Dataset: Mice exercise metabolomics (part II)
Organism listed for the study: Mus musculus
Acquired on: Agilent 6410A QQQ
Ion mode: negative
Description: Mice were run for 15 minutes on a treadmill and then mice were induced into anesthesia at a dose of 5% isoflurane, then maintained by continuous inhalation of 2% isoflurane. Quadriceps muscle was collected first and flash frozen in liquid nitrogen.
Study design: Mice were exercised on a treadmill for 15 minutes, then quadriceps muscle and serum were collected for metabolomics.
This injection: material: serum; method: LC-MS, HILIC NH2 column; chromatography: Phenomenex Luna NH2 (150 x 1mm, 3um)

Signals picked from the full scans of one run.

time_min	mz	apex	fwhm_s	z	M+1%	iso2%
28.01	694.960	9.8e2	89	-	-	-
28.01	337.904	7.8e2	37	-	-	-
28.01	330.088	7.6e2	25	-	-	-
28.03	263.060	1.6e3	31	-	-	-
28.03	174.065	1.5e3	46	-	-	-
28.03	155.953	1.2e3	16	-	-	-
28.03	257.931	1.2e3	40	-	-	-
28.03	494.975	7.4e2	39	-	-	-
28.03	529.292	7.2e2	42	-	-	-
28.03	517.277	7.1e2	24	-	-	-
28.04	221.850	9.5e2	19	-	-	-
28.06	253.020	1.2e3	18	-	-	-
28.06	162.844	8.0e2	55	-	-	-
28.08	173.963	1.9e3	52	-	-	-
28.08	248.048	1.2e3	4	-	-	-
28.08	275.112	9.2e2	11	-	-	-
28.08	259.824	7.9e2	35	-	-	-
28.09	326.035	1.1e3	59	-	-	-
28.09	199.811	7.6e2	32	-	-	-
28.09	488.276	7.0e2	9	-	-	-
28.11	250.985	1.2e3	17	-	-	-
28.11	261.131	8.4e2	28	-	-	-
28.11	341.038	7.4e2	65	-	-	-
28.11	260.925	7.2e2	33	-	-	-
28.11	160.848	7.1e2	69	-	-	-
28.13	171.145	1.9e3	86	-	-	-
28.13	280.990	1.1e3	29	-	-	-
28.13	192.076	1.0e3	41	-	-	-
28.13	345.100	8.6e2	8	-	-	-
28.14	255.828	1.8e3	87	-	-	-
28.14	285.052	1.2e3	9	-	-	-
28.14	155.953	9.1e2	61	-	-	-
28.14	365.032	7.7e2	13	-	-	-
28.16	248.051	1.6e3	28	-	-	-
28.16	230.994	9.6e2	15	-	-	-
28.18	198.959	7.5e2	15	-	-	-
28.19	270.941	1.0e3	16	-	-	-
28.19	486.256	8.8e2	24	-	-	-
28.19	334.151	7.1e2	18	-	-	-
28.21	310.907	1.6e3	85	-	-	-
